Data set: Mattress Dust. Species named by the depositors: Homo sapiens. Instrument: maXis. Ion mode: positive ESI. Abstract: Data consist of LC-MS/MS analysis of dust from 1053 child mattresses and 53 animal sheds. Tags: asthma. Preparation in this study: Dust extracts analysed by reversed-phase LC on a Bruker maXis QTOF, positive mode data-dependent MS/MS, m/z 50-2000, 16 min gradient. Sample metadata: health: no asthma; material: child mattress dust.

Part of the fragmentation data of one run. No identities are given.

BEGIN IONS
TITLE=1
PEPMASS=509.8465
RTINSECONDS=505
133.087 5
144.074 4
166.093 4
177.115 5
289.158 7
421.216 5
507.329 100
508.333 44
END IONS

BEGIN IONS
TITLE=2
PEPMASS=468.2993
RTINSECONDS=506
133.085 4
144.074 7
166.091 3
261.138 3
331.168 4
333.190 10
375.203 6
377.209 4
465.294 5
465.792 5
468.299 100
END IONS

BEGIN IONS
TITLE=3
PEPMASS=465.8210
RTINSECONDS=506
127.034 6
133.087 19
144.079 13
177.113 18
277.093 6
289.164 6
333.187 16
337.166 9
375.204 6
377.213 7
463.303 100
464.307 46
END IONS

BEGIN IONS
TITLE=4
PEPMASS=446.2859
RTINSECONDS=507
133.084 5
144.077 8
177.112 5
283.262 4
289.163 7
333.190 7
377.213 5
443.284 4
446.285 100
END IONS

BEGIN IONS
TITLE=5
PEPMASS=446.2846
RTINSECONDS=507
133.085 17
144.075 12
177.113 8
289.162 10
333.186 11
347.166 8
377.221 14
399.277 10
437.242 9
446.285 100
END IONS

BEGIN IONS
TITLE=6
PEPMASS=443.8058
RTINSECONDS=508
133.083 29
144.078 28
166.090 28
177.110 100
277.097 27
333.188 80
377.214 37
END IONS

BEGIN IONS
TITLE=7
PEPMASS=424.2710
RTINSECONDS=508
144.076 11
177.114 10
324.324 8
385.179 10
419.218 9
422.269 9
424.270 100
END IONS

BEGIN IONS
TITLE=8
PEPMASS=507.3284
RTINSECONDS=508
422.214 4
507.328 100
END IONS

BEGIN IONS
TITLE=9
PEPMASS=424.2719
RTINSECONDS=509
324.325 100
325.325 8
385.179 11
421.765 7
424.269 33
END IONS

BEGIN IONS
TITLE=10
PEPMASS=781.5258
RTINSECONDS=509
781.526 100
END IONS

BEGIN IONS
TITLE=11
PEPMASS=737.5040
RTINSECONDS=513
737.503 100
END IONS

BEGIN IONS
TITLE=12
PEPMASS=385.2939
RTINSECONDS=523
297.279 15
298.281 3
385.295 100
END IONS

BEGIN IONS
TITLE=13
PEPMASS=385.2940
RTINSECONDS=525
283.263 5
284.265 1
297.278 16
298.281 3
385.294 100
END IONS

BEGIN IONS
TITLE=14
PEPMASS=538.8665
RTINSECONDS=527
97.099 2
125.094 2
133.085 1
144.077 1
177.112 2
187.135 1
215.128 95
216.128 2
283.264 100
284.270 2
333.188 1
377.216 1
END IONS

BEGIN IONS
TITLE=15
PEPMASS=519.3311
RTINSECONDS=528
133.084 12
166.088 10
177.115 5
333.189 7
377.215 8
516.326 6
516.829 6
517.369 89
519.333 100
END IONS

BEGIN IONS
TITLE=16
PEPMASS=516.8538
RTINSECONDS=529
133.086 89
144.076 29
166.088 27
177.112 30
187.131 66
188.135 34
221.137 38
283.261 100
284.264 26
377.214 31
399.270 30
514.453 26
END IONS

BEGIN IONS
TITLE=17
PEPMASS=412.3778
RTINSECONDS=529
93.068 5
97.100 4
204.143 6
283.260 6
284.266 5
309.277 33
310.279 4
311.295 5
323.294 100
324.296 35
325.309 27
412.379 22
END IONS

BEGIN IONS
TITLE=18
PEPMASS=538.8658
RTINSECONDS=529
125.094 5
177.114 4
187.133 12
215.126 93
283.262 100
309.276 10
400.379 6
END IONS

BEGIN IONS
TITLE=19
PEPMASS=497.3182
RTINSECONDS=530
133.087 17
171.099 9
221.135 6
283.261 19
284.264 5
311.293 6
413.279 5
481.262 5
494.309 8
497.319 100
END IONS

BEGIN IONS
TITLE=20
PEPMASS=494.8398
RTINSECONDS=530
133.087 100
144.075 33
155.097 40
166.088 27
177.113 53
221.137 33
283.262 60
289.159 31
311.297 27
333.184 69
377.215 29
391.197 28
END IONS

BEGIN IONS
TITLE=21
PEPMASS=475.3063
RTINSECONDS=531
133.085 14
144.078 6
282.278 6
333.186 5
377.220 6
473.347 53
475.305 100
END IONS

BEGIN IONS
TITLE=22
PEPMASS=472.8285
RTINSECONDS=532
133.086 48
144.076 56
177.112 100
333.188 82
375.195 35
378.221 33
399.271 40
END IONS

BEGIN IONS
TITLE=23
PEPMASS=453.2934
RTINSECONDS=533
133.084 10
144.076 10
333.185 13
377.214 10
437.230 9
450.786 9
453.295 100
END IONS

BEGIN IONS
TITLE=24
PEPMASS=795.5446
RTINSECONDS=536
795.543 100
END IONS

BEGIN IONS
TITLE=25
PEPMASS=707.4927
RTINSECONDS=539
133.086 1
707.493 100
END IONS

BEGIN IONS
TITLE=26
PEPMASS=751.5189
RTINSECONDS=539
178.113 3
751.516 100
END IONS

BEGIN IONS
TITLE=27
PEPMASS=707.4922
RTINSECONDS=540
707.492 100
END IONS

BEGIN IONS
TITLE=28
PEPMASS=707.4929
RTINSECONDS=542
707.493 100
END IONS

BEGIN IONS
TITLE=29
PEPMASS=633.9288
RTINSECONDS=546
133.086 100
166.090 53
177.111 90
188.101 48
210.123 37
289.169 39
333.185 48
377.215 52
413.292 29
END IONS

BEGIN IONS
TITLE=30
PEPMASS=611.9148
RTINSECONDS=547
133.085 100
144.077 62
166.088 55
177.111 80
188.103 38
210.114 31
221.140 39
271.259 27
283.260 26
333.190 26
334.187 27
419.219 27
421.234 26
427.309 27
END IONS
